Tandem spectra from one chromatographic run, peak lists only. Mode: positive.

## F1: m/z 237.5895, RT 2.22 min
#;m/e;Relative intensity
1;82.0525;31
2;91.0544;53
3;113.0488;44
4;127.0325;227
5;128.0630;42
6;147.0437;93
7;175.0387;100
8;182.0750;37
9;186.1077;305
10;187.0403;112
11;188.0479;31
12;188.1124;41
13;202.8651;30
14;202.9930;31
15;203.0708;1000
16;204.0721;248
17;205.0759;37
18;207.0417;42
19;213.9254;31
20;224.1045;37
21;230.0981;417
22;231.1008;70

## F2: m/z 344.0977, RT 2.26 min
#;m/e;Relative intensity
1;115.0436;58
2;128.9568;103
3;133.8721;55
4;134.0612;1000
5;137.0845;80
6;145.0557;83
7;147.0734;73
8;167.0711;55
9;173.9596;93
10;182.0549;65
11;193.0310;55
12;207.0624;101
13;235.0659;78
14;237.0951;55
15;259.0810;88
16;277.1034;55
17;283.1657;55
18;284.0662;80
19;297.2517;68
20;327.1192;55
21;327.1617;123
22;344.0972;191

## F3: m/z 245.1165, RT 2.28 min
#;m/e;Relative intensity
1;96.0901;103
2;123.0837;283
3;130.0177;119
4;131.0464;199
5;135.0695;103
6;151.1476;103
7;162.1369;180
8;176.0445;103
9;183.0821;119
10;187.0740;107
11;189.0325;123
12;200.9057;149
13;201.1078;107
14;203.0739;126
15;207.1390;184
16;208.1364;180
17;223.0864;111
18;226.1521;280
19;229.0882;337
20;232.0945;264
21;238.1123;130
22;245.1196;1000

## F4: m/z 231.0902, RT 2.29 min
#;m/e;Relative intensity
1;107.0190;371
2;117.0664;257
3;127.0343;295
4;131.0475;381
5;142.0496;219
6;142.0953;248
7;145.0459;219
8;153.0650;276
9;159.0777;314
10;161.0508;276
11;164.0487;276
12;176.0468;381
13;176.9650;314
14;187.0392;486
15;187.0803;248
16;188.0404;772
17;202.0596;333
18;202.0897;248
19;212.0792;257
20;221.0603;267
21;229.0843;381
22;231.0874;1000

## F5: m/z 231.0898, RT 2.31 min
#;m/e;Relative intensity
1;131.0505;689
2;160.0443;608
3;171.0405;432
4;176.0446;365
5;177.0075;284
6;186.1115;284
7;187.0640;257
8;188.0818;243
9;192.0719;338
10;194.0490;419
11;195.0195;311
12;197.0529;378
13;202.0577;297
14;208.0642;446
15;212.0834;446
16;212.9533;311
17;213.0610;270
18;215.0656;297
19;222.0791;257
20;228.9459;324
21;229.0915;676
22;231.0908;1000

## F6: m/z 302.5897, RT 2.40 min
#;m/e;Relative intensity
1;105.0350;1000
2;106.0362;161
3;116.9823;218
4;122.0393;167
5;129.9958;161
6;145.0547;172
7;150.0476;213
8;155.0019;167
9;155.0272;161
10;158.9963;270
11;161.0327;207
12;176.9990;328
13;219.0172;213
14;224.1123;213
15;225.1106;563
16;237.0269;316
17;259.0906;822
18;260.0879;172
19;275.0875;236
20;279.0383;971
21;298.0766;408
22;299.0843;167

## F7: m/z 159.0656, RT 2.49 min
#;m/e;Relative intensity
1;106.9894;30
2;114.9707;22
3;117.0179;47
4;117.0394;57
5;125.0016;85
6;129.0540;47
7;131.9737;41
8;134.9848;41
9;152.9913;55
10;159.0671;1000

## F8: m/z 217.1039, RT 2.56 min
#;m/e;Relative intensity
1;85.0288;29
2;91.0560;45
3;95.0494;39
4;98.8579;20
5;103.0507;30
6;116.0506;34
7;121.0650;715
8;122.0666;80
9;134.0601;1000
10;135.0608;25
11;135.9280;31
12;138.0934;51
13;143.0864;21
14;161.0428;30
15;170.0408;25
16;171.0400;22
17;181.1255;21
18;209.0919;24
19;217.1044;175

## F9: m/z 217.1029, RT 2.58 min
#;m/e;Relative intensity
1;79.0543;32
2;93.0702;39
3;116.0505;31
4;121.0648;892
5;122.0686;156
6;123.0809;22
7;127.0354;22
8;134.0606;1000
9;135.0637;142
10;136.0695;22
11;138.0914;55
12;152.0695;35
13;193.0614;34
14;217.1049;173

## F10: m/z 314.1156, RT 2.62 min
#;m/e;Relative intensity
1;114.9693;101
2;129.0723;104
3;145.1082;108
4;149.0596;1000
5;157.1008;101
6;161.0981;93
7;178.0831;119
8;179.0509;138
9;190.0040;157
10;194.0435;101
11;201.1261;90
12;213.0919;90
13;237.1304;108
14;263.0842;97
15;264.0931;123
16;271.0975;101
17;272.0538;101
18;273.0861;119
19;274.0667;97
20;297.1602;119
21;301.0543;228
22;311.1700;101

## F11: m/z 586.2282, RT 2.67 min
#;m/e;Relative intensity
1;119.0487;11
2;147.0444;28
3;174.0893;34
4;175.0407;35
5;200.1073;41
6;207.0655;178
7;208.0671;15
8;218.1167;180
9;219.1206;32
10;336.1409;19
11;380.1154;29
12;380.1717;486
13;381.1756;96
14;382.1713;17
15;586.2291;1000

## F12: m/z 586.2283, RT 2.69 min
#;m/e;Relative intensity
1;119.0511;68
2;147.0454;119
3;175.0398;253
4;187.0478;66
5;192.0656;66
6;207.0668;411
7;218.1156;285
8;219.1207;73
9;252.1189;65
10;260.1352;89
11;261.0819;241
12;308.6848;59
13;336.1437;70
14;342.1071;65
15;357.1071;94
16;369.1139;91
17;379.1251;58
18;380.1684;862
19;381.1721;295
20;423.1422;112
21;459.1325;58
22;586.2271;1000

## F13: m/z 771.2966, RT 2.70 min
#;m/e;Relative intensity
1;105.0289;102
2;109.0321;93
3;138.0923;85
4;184.0808;85
5;219.1016;85
6;222.0858;110
7;224.1068;901
8;225.1133;242
9;231.0555;124
10;242.1155;99
11;259.0895;85
12;280.0510;88
13;315.0718;93
14;332.1075;91
15;494.1707;96
16;512.1820;338
17;530.1849;492
18;531.1924;135
19;666.4737;96
20;694.2203;93
21;769.3288;99
22;771.2982;1000

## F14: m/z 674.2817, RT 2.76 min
#;m/e;Relative intensity
1;121.0654;136
2;122.0660;44
3;151.0776;45
4;167.0857;81
5;177.0935;37
6;185.0963;99
7;195.0837;45
8;213.0912;1000
9;214.0921;187
10;215.1111;68
11;219.0609;48
12;228.1070;47
13;245.0852;57
14;328.0612;37
15;357.1344;103
16;375.1469;122
17;376.1523;53
18;428.2160;36
19;474.2224;49
20;497.1324;60
21;515.2745;43
22;674.2808;862

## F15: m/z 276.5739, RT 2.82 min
#;m/e;Relative intensity
1;119.0478;149
2;143.0003;127
3;147.0450;212
4;175.0392;722
5;176.0396;83
6;179.0217;180
7;185.0131;130
8;186.0244;89
9;191.0371;66
10;192.0390;91
11;203.0217;253
12;203.0706;87
13;207.0663;1000
14;208.0688;185
15;213.0438;81
16;222.0462;289
17;231.0445;108
18;245.0280;134
19;256.0645;180
20;257.0644;102
21;265.0645;117
22;266.1137;74

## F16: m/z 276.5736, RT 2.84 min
#;m/e;Relative intensity
1;143.0016;222
2;150.9825;324
3;159.0007;241
4;161.0137;389
5;189.0639;278
6;192.0675;222
7;195.0216;426
8;203.0263;546
9;203.0705;528
10;207.0656;1000
11;211.9271;241
12;213.0419;250
13;221.0384;287
14;221.9770;269
15;222.0469;250
16;231.0622;287
17;234.9519;241
18;234.9888;287
19;247.0974;537
20;256.0591;879
21;265.0614;629
22;275.0510;370

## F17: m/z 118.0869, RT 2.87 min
#;m/e;Relative intensity
1;112.9810;130
2;118.0869;1000

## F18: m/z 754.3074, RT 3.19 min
#;m/e;Relative intensity
1;109.1403;53
2;127.0420;56
3;144.0540;56
4;176.0701;51
5;185.0956;82
6;195.0833;66
7;203.0688;56
8;205.0998;61
9;213.0918;282
10;214.0960;222
11;218.1194;206
12;219.1171;65
13;229.0675;54
14;380.1698;1000
15;381.1721;165
16;413.1860;51
17;592.2529;207
18;593.2585;96
19;628.2212;71
20;751.2929;55
21;752.2611;64
22;754.3096;938

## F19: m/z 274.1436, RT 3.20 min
#;m/e;Relative intensity
1;129.0569;73
2;148.0842;128
3;172.0760;141
4;173.0843;85
5;177.0604;150
6;199.0633;167
7;200.0720;299
8;202.0966;141
9;205.0537;103
10;208.0219;73
11;212.0694;90
12;213.0805;115
13;214.0641;77
14;217.1105;141
15;229.0893;470
16;242.1176;329
17;243.1151;120
18;255.0999;103
19;256.0512;107
20;259.0479;162
21;259.1550;120
22;274.1476;1000

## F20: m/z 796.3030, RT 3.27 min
#;m/e;Relative intensity
1;134.0587;101
2;178.0599;111
3;182.9513;97
4;207.0680;198
5;207.1193;104
6;212.0786;97
7;224.1055;1000
8;229.0936;125
9;241.1546;128
10;242.1179;649
11;243.1177;128
12;247.0503;104
13;247.9612;104
14;267.2823;104
15;313.0868;104
16;340.1204;229
17;351.1123;153
18;376.1253;128
19;405.1775;142
20;505.6543;125
21;656.2173;215
22;796.3051;104

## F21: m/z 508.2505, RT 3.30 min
#;m/e;Relative intensity
1;86.0966;234
2;127.0740;173
3;128.9851;173
4;130.0644;168
5;143.0896;164
6;159.0916;271
7;181.1056;178
8;207.1227;196
9;212.0737;201
10;242.1184;332
11;251.1095;206
12;281.0941;206
13;289.0493;369
14;299.0852;201
15;303.1263;215
16;320.0201;159
17;323.1523;178
18;343.6506;159
19;367.1538;154
20;423.2111;173
21;430.1363;178
22;508.2436;1000

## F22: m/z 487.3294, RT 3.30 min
#;m/e;Relative intensity
1;85.0873;68
2;100.1127;659
3;101.1160;43
4;127.0395;33
5;149.0563;29
6;170.1927;40
7;173.0659;30
8;201.1700;34
9;207.0636;30
10;219.1824;42
11;221.0393;27
12;231.0553;27
13;245.0608;27
14;259.0622;35
15;259.1039;51
16;277.0645;40
17;313.0850;27
18;349.1070;26
19;352.2640;57
20;459.3334;36
21;465.1142;26
22;487.3283;1000

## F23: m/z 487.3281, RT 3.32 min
#;m/e;Relative intensity
1;87.1043;21
2;100.0911;23
3;100.1127;571
4;101.1156;84
5;152.0730;16
6;181.0498;19
7;210.0816;19
8;219.1758;18
9;224.1104;22
10;239.1829;16
11;259.0618;29
12;293.1799;19
13;302.0573;18
14;328.0592;16
15;335.0716;21
16;362.1076;18
17;372.0923;17
18;391.1096;17
19;409.1682;18
20;421.1064;17
21;471.2095;24
22;487.3273;1000

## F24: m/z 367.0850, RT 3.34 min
#;m/e;Relative intensity
1;91.0551;53
2;105.0688;48
3;116.9873;50
4;146.0881;51
5;164.9913;51
6;175.0316;46
7;177.0561;46
8;182.0926;59
9;187.0356;116
10;203.0711;1000
11;228.1113;46
12;233.0804;55
13;245.0823;246
14;254.0865;69
15;285.1371;50
16;289.1384;51
17;299.0518;51
18;305.0357;63
19;339.0507;51
20;344.0796;46
21;365.1395;74
22;365.2156;63

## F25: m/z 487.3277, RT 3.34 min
#;m/e;Relative intensity
1;100.1121;768
2;127.0365;144
3;145.0546;209
4;152.0690;358
5;170.0712;112
6;173.1279;112
7;177.0474;121
8;188.0771;144
9;201.1612;140
10;219.1463;172
11;233.0786;181
12;242.1174;144
13;259.0996;400
14;275.0928;121
15;277.1227;126
16;278.0409;149
17;283.0749;121
18;313.0409;126
19;317.1557;181
20;357.1965;144
21;476.0634;121
22;487.3336;1000

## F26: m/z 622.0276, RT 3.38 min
#;m/e;Relative intensity
1;131.0486;70
2;173.1316;77
3;207.0670;121
4;211.1497;92
5;215.1079;70
6;222.0768;61
7;247.9309;65
8;267.0093;67
9;295.1710;58
10;331.9544;115
11;353.9588;74
12;362.1093;74
13;369.2147;58
14;443.2438;74
15;456.0006;58
16;471.2437;68
17;489.2524;61
18;540.0042;132
19;549.2733;92
20;592.7491;68
21;609.2922;79
22;622.0306;1000

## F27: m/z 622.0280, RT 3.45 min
#;m/e;Relative intensity
1;121.0642;67
2;127.0384;67
3;207.0609;84
4;229.0938;87
5;274.0846;76
6;281.0565;68
7;290.9265;70
8;294.1096;91
9;339.0983;68
10;351.0970;78
11;355.1409;61
12;355.1891;78
13;370.0753;186
14;373.1305;70
15;396.1195;68
16;405.1844;61
17;459.1241;63
18;460.1159;89
19;525.2798;61
20;594.7120;67
21;619.8395;67
22;622.0306;1000

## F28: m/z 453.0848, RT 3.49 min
#;m/e;Relative intensity
1;175.0390;162
2;187.0396;100
3;203.0267;25
4;203.0704;1000
5;204.0731;146
6;245.0802;362
7;246.0837;45
8;453.0867;22

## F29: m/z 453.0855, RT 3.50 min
#;m/e;Relative intensity
1;175.0404;152
2;187.0396;108
3;203.0709;1000
4;204.0757;103
5;205.0780;26
6;245.0810;396
7;288.0864;104
8;289.0914;36
9;453.0803;35

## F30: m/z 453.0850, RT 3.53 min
#;m/e;Relative intensity
1;161.0925;32
2;175.0419;99
3;186.0529;28
4;187.0384;43
5;203.0706;755
6;204.0742;117
7;245.0796;199
8;246.0888;37
9;259.0486;28
10;273.0627;196
11;274.0750;34
12;288.0123;29
13;288.0866;1000
14;289.0900;224
15;289.1343;42
16;346.8394;30
17;352.0834;36
18;381.1979;30
19;450.1356;102
20;451.1461;142
21;451.2103;32
22;453.0902;38

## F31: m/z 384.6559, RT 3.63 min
#;m/e;Relative intensity
1;117.0906;39
2;145.0513;19
3;163.1566;12
4;175.1355;18
5;207.0678;55
6;221.0824;12
7;307.0847;20
8;313.7501;15
9;347.1548;14
10;348.1394;35
11;361.0255;12
12;362.1428;25
13;363.1505;31
14;367.2312;12
15;367.2658;17
16;369.1154;17
17;371.1054;12
18;376.1551;25
19;379.0648;28
20;382.1194;13
21;383.1277;16
22;384.6552;1000

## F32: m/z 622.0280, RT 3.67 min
#;m/e;Relative intensity
1;203.0951;56
2;219.1125;54
3;221.1129;54
4;224.1036;56
5;245.1543;59
6;245.9369;69
7;299.3171;79
8;316.0311;57
9;341.1181;76
10;385.2075;56
11;393.2501;52
12;411.2508;66
13;423.1828;68
14;438.6785;57
15;439.2615;88
16;521.6482;54
17;527.0955;54
18;540.0105;62
19;543.2689;91
20;558.0226;69
21;561.2676;57
22;622.0283;1000

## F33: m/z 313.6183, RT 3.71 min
#;m/e;Relative intensity
1;84.0437;111
2;117.0755;89
3;119.0894;158
4;130.0518;126
5;149.0605;1000
6;161.1405;79
7;169.0530;95
8;169.0708;97
9;176.0233;87
10;186.0903;163
11;187.0454;100
12;215.0896;92
13;229.0973;163
14;232.0923;92
15;235.0991;95
16;239.9305;100
17;248.0835;82
18;250.1085;142
19;256.0641;142
20;282.0766;134
21;283.0753;108
22;294.0806;132

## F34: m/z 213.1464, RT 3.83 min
#;m/e;Relative intensity
1;84.9599;146
2;101.0598;79
3;148.0180;70
4;149.0192;97
5;149.9372;70
6;167.1003;142
7;167.1240;42
8;167.1792;33
9;195.0827;73
10;195.1237;109
11;201.0075;94
12;204.0140;97
13;210.7914;42
14;213.1464;1000

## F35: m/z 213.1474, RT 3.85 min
#;m/e;Relative intensity
1;82.0141;159
2;111.0810;119
3;126.9763;114
4;143.9943;184
5;146.0636;95
6;147.9460;104
7;149.9395;85
8;158.9213;114
9;195.1411;55
10;199.0244;134
11;213.1461;1000

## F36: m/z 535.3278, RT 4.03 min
#;m/e;Relative intensity
1;132.0983;26
2;133.0865;62
3;148.1129;1000
4;149.0929;28
5;149.1153;106
6;175.0463;41
7;211.0765;28
8;259.1010;47
9;288.0945;28
10;292.9024;30
11;305.1184;35
12;327.1495;36
13;391.1918;27
14;446.1660;32
15;451.6813;38
16;488.1870;34
17;494.1674;37
18;514.2819;38
19;532.1823;49
20;532.6600;52
21;533.1677;53
22;535.3301;319

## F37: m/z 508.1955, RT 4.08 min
#;m/e;Relative intensity
1;105.0344;1000
2;106.0372;154
3;121.0647;441
4;122.0618;159
5;135.0116;78
6;138.0911;621
7;204.9828;95
8;228.1063;90
9;229.0839;102
10;249.0770;145
11;251.0667;171
12;274.0768;100
13;278.1721;104
14;281.0860;130
15;282.0469;78
16;371.1064;140
17;373.1055;85
18;393.1787;76
19;405.1571;109
20;471.1713;81
21;490.1864;95
22;508.1973;972

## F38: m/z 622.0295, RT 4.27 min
#;m/e;Relative intensity
1;140.9861;93
2;161.1342;93
3;173.0991;110
4;208.1241;85
5;229.0814;79
6;244.0976;87
7;245.9397;115
8;267.1133;90
9;269.9344;130
10;313.9312;82
11;349.1869;79
12;365.1771;87
13;379.2451;104
14;406.1418;79
15;429.1733;99
16;441.2411;110
17;540.0079;172
18;542.7699;82
19;547.2793;135
20;572.2487;79
21;604.2946;79
22;622.0341;1000

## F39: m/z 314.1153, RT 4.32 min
#;m/e;Relative intensity
1;87.0435;106
2;98.1023;68
3;117.0002;117
4;131.9517;87
5;149.0341;91
6;149.0592;1000
7;150.0587;133
8;173.0079;83
9;182.0908;95
10;195.0957;129
11;203.0405;68
12;217.1020;99
13;222.9579;140
14;225.8021;91
15;231.1212;91
16;239.0737;68
17;257.0175;163
18;258.0963;95
19;274.0771;117
20;280.1658;99
21;312.0545;99
22;312.1216;106

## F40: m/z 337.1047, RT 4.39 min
#;m/e;Relative intensity
1;121.0650;35
2;147.0442;44
3;158.9943;21
4;185.0933;33
5;207.0307;33
6;212.0916;35
7;219.0427;36
8;242.0526;33
9;252.0939;36
10;276.9445;27
11;280.0604;25
12;285.1070;56
13;294.1142;59
14;295.1645;17
15;298.8794;24
16;315.8951;29
17;318.1717;22
18;321.1193;35
19;332.0684;43
20;335.1866;27
21;337.1033;1000

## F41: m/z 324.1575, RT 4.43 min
#;m/e;Relative intensity
1;115.0523;63
2;147.0851;75
3;168.0555;140
4;183.0855;89
5;198.9709;115
6;209.0394;69
7;217.0505;140
8;241.0532;60
9;247.8761;72
10;252.0816;92
11;262.9427;75
12;267.0965;69
13;271.1102;183
14;271.9931;63
15;272.9586;72
16;281.0740;95
17;282.0951;103
18;285.1181;192
19;297.1167;83
20;322.1479;60
21;322.6535;89
22;324.1549;1000

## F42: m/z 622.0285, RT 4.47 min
#;m/e;Relative intensity
1;109.0267;95
2;137.0718;116
3;173.0631;78
4;207.1005;69
5;288.1700;72
6;297.0872;101
7;297.1117;98
8;352.2455;81
9;358.1643;75
10;361.1288;90
11;378.1317;78
12;387.0829;81
13;438.1986;72
14;455.9838;87
15;471.1126;90
16;498.2446;90
17;524.6360;72
18;558.0175;87
19;559.0408;78
20;580.2363;95
21;620.2049;133
22;622.0230;1000

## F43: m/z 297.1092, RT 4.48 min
#;m/e;Relative intensity
1;109.0658;95
2;135.0487;78
3;175.0407;122
4;176.0684;54
5;186.0890;61
6;189.0453;57
7;215.1115;88
8;219.1447;78
9;231.0954;71
10;253.0860;88
11;260.9297;71
12;275.1123;44
13;297.1100;1000

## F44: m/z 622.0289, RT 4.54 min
#;m/e;Relative intensity
1;139.1123;75
2;153.0273;109
3;169.1055;75
4;170.0597;75
5;191.0683;112
6;211.1341;75
7;215.9238;87
8;239.9447;73
9;246.9235;117
10;288.9269;117
11;326.0281;81
12;331.9512;101
13;351.1674;78
14;364.1655;103
15;404.0969;78
16;413.9736;78
17;415.9666;84
18;506.1374;120
19;539.9230;78
20;603.2372;106
21;618.7498;95
22;622.0300;1000

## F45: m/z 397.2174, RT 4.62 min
#;m/e;Relative intensity
1;145.0648;48
2;155.0858;120
3;158.0721;71
4;165.0712;72
5;173.0950;139
6;174.0975;58
7;184.0869;54
8;185.0974;41
9;195.0785;76
10;197.0996;115
11;199.1120;81
12;211.1171;46
13;219.0776;59
14;221.0943;55
15;223.1106;146
16;237.1288;67
17;242.1059;44
18;251.1473;65
19;265.1597;213
20;303.1391;1000
21;304.1407;97
22;397.2184;189

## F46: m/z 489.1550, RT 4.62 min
#;m/e;Relative intensity
1;161.0594;362
2;175.1150;134
3;187.0767;126
4;199.1147;136
5;203.0607;104
6;217.0821;129
7;237.0410;102
8;245.0799;1000
9;246.0831;177
10;259.0650;99
11;265.1231;199
12;367.1874;121
13;369.1634;99
14;411.2231;146
15;427.2063;163
16;428.1143;153
17;429.2291;99
18;455.2025;170
19;471.1892;97
20;473.2134;345
21;474.2242;286
22;485.2018;99

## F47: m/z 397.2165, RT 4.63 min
#;m/e;Relative intensity
1;109.9292;77
2;123.0798;67
3;142.0672;58
4;158.0689;74
5;161.0958;68
6;166.0838;60
7;173.0955;131
8;192.0955;63
9;197.0969;110
10;198.1015;72
11;213.1185;60
12;219.0839;114
13;219.1180;82
14;223.1106;219
15;233.0982;98
16;237.1437;70
17;242.1093;81
18;265.1641;109
19;303.1366;1000
20;304.1418;135
21;343.1742;63
22;397.2163;107

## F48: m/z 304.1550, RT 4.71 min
#;m/e;Relative intensity
1;180.0811;169
2;181.0895;609
3;182.0952;188
4;196.1120;556
5;198.1186;153
6;213.0588;188
7;221.0494;119
8;229.0605;119
9;232.0907;157
10;244.0609;360
11;245.0617;207
12;259.0965;617
13;270.0529;119
14;272.0564;713
15;273.0594;169
16;274.0598;215
17;284.0393;310
18;284.1723;130
19;287.0772;517
20;288.0861;249
21;302.0994;1000
22;302.1781;218

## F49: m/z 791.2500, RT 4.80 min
#;m/e;Relative intensity
1;109.0249;66
2;121.0296;75
3;127.0394;171
4;134.0594;709
5;135.0543;70
6;152.0748;81
7;164.0719;77
8;166.0485;68
9;201.1725;66
10;234.0962;130
11;234.1116;162
12;235.1163;115
13;238.1752;90
14;271.0878;68
15;337.1412;62
16;345.1108;66
17;399.1505;289
18;441.1602;64
19;485.3223;115
20;540.2220;62
21;758.2855;64
22;791.2485;1000

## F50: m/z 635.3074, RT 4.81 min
#;m/e;Relative intensity
1;123.0806;190
2;159.1089;235
3;165.0918;184
4;229.1172;165
5;275.1848;148
6;321.1866;229
7;325.1820;168
8;337.1421;213
9;338.1891;194
10;355.1888;394
11;363.2017;171
12;369.2627;148
13;381.2043;458
14;423.2205;564
15;424.2249;223
16;441.2315;216
17;451.2133;536
18;469.2202;1000
19;470.2230;445
20;487.2369;619
21;515.2663;310
22;529.2508;242

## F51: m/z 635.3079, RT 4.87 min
#;m/e;Relative intensity
1;155.0856;143
2;209.1350;172
3;211.1506;137
4;257.1511;178
5;267.1754;213
6;355.1924;348
7;373.2024;201
8;381.2133;219
9;405.2042;420
10;423.2197;481
11;424.2215;141
12;425.2319;168
13;433.1963;156
14;441.2257;297
15;451.2102;391
16;452.2152;182
17;469.2195;1000
18;475.2307;164
19;487.2345;529
20;515.2684;172
21;529.2448;293
22;575.2718;209

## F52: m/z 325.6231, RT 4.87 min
#;m/e;Relative intensity
1;115.0730;518
2;125.9452;661
3;131.9707;482
4;167.0328;661
5;179.0462;554
6;181.0374;643
7;185.1300;857
8;215.0289;500
9;226.0913;482
10;229.0915;536
11;263.1018;482
12;266.0454;696
13;266.1132;679
14;271.0927;804
15;279.1166;482
16;282.0883;1000
17;293.0895;929
18;301.2654;500
19;302.0651;589
20;302.0970;732
21;306.0534;571
22;324.0850;696

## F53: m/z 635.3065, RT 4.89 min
#;m/e;Relative intensity
1;259.1627;182
2;291.1735;177
3;307.1706;191
4;327.1903;187
5;337.1055;325
6;355.1876;230
7;374.2109;196
8;377.2079;206
9;423.2151;426
10;441.2218;206
11;451.2049;378
12;452.2176;177
13;459.2310;220
14;469.2241;1000
15;470.2283;225
16;487.2475;426
17;488.2701;182
18;515.2478;244
19;521.5438;172
20;529.2413;282
21;530.2377;191
22;633.1937;182

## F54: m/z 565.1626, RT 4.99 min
#;m/e;Relative intensity
1;187.1452;78
2;195.0993;134
3;205.1209;84
4;220.9648;68
5;236.0606;84
6;272.0885;61
7;294.0741;1000
8;294.1256;78
9;295.0771;304
10;312.8840;89
11;337.1117;109
12;339.2362;66
13;343.3796;76
14;376.1037;58
15;385.1705;68
16;393.0274;84
17;412.1519;66
18;503.2383;63
19;521.2773;84
20;545.1252;58
21;551.1583;68
22;563.3102;94

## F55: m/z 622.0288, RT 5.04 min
#;m/e;Relative intensity
1;142.9994;48
2;169.0504;48
3;186.9658;50
4;210.9237;64
5;247.9427;78
6;287.9434;76
7;309.9403;54
8;337.1023;60
9;339.1084;62
10;340.2378;50
11;345.4201;60
12;362.8687;78
13;366.1438;48
14;373.2403;48
15;403.1136;76
16;455.9533;48
17;481.2872;64
18;507.0246;54
19;569.2415;76
20;583.3107;56
21;585.3376;54
22;622.0237;1000

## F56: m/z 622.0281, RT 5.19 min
#;m/e;Relative intensity
1;192.1158;105
2;201.0138;117
3;209.9292;86
4;211.1650;76
5;221.1502;79
6;286.0681;95
7;331.9448;111
8;337.1338;89
9;358.9235;98
10;363.3552;95
11;364.0394;76
12;365.1315;98
13;376.1157;121
14;379.2622;95
15;393.9695;175
16;413.1672;105
17;452.3471;79
18;455.9791;102
19;477.9969;136
20;615.0313;83
21;619.2293;152
22;622.0328;1000

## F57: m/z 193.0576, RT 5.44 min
#;m/e;Relative intensity
1;116.9655;49
2;134.0740;109
3;135.0396;162
4;137.0338;93
5;140.0068;138
6;149.1183;69
7;152.0296;117
8;155.0436;65
9;160.0263;158
10;161.0377;320
11;170.0426;1000
12;170.1988;97
13;173.0426;97
14;179.0551;178
15;182.0677;53
16;183.0776;81
17;193.0577;514

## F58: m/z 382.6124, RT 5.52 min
#;m/e;Relative intensity
1;121.0310;131
2;155.0842;91
3;173.0977;91
4;175.0391;91
5;187.0441;182
6;229.0838;234
7;243.0644;104
8;252.9733;79
9;257.0642;251
10;266.0704;714
11;269.0756;89
12;275.0759;433
13;285.0424;209
14;303.0509;385
15;313.1445;97
16;362.1035;219
17;362.3076;85
18;370.7236;83
19;371.1054;1000
20;371.3677;75
21;372.1010;104
22;380.1080;255

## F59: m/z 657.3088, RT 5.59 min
#;m/e;Relative intensity
1;140.0631;15
2;187.0971;59
3;217.0668;18
4;227.0885;22
5;227.1254;19
6;245.1441;68
7;267.1354;26
8;297.1614;15
9;361.2351;15
10;413.1348;27
11;413.1786;184
12;414.1797;26
13;415.1739;16
14;437.0157;20
15;445.0565;16
16;453.2062;114
17;454.2057;36
18;525.5452;14
19;619.6232;16
20;623.1865;14
21;636.2477;14
22;657.3107;1000

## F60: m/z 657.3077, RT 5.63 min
#;m/e;Relative intensity
1;149.0646;17
2;169.0627;20
3;187.0945;25
4;191.0340;20
5;194.1294;19
6;227.0894;43
7;228.0767;23
8;245.1361;98
9;267.1236;37
10;373.1777;24
11;413.1357;26
12;413.1797;153
13;414.1763;20
14;415.1881;18
15;428.1745;23
16;453.2006;80
17;454.2061;32
18;489.2443;21
19;494.1120;18
20;498.5446;19
21;539.0521;20
22;657.3085;1000

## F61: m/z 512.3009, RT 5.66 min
#;m/e;Relative intensity
1;105.0450;29
2;120.0434;28
3;135.0005;31
4;158.0967;37
5;163.0085;29
6;183.1045;29
7;193.0953;29
8;229.0874;28
9;251.0698;71
10;257.0099;29
11;262.1750;35
12;273.1642;31
13;281.0800;148
14;282.0827;31
15;282.0985;35
16;299.0774;47
17;359.2442;56
18;377.2546;46
19;403.2345;34
20;485.1059;29
21;509.1628;45
22;512.3018;1000

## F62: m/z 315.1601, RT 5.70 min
#;m/e;Relative intensity
1;115.0527;87
2;135.1179;93
3;149.0619;1000
4;158.9182;87
5;160.0544;78
6;164.0408;73
7;187.0441;198
8;206.0792;99
9;229.0808;93
10;229.9140;78
11;240.1067;102
12;241.0829;221
13;258.0911;140
14;259.0999;163
15;262.1025;78
16;263.0596;93
17;278.0974;70
18;292.9653;70
19;296.9841;93
20;303.1444;93
21;313.1459;67
22;315.1621;552

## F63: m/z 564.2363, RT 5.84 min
#;m/e;Relative intensity
1;180.0810;53
2;181.0882;307
3;182.0968;25
4;194.0977;34
5;196.1130;436
6;197.1195;58
7;229.0503;34
8;238.1611;38
9;259.0967;186
10;260.0972;44
11;266.1536;169
12;267.1638;32
13;281.0794;242
14;282.0859;39
15;284.1636;162
16;285.1696;30
17;299.0906;48
18;304.1543;29
19;306.1471;1000
20;307.1511;206
21;317.1000;27
22;324.1507;40

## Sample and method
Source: Citrus sinensis
Acquired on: maXis 4G
Preparation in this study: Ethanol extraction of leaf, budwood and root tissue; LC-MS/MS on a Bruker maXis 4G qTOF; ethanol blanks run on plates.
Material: Roots
Setting: orchard grove
Genotype: rootstock Swingle
Strain: Valencia scion
Disease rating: 4.5
Extract: ethanol
Health: Sick
Project: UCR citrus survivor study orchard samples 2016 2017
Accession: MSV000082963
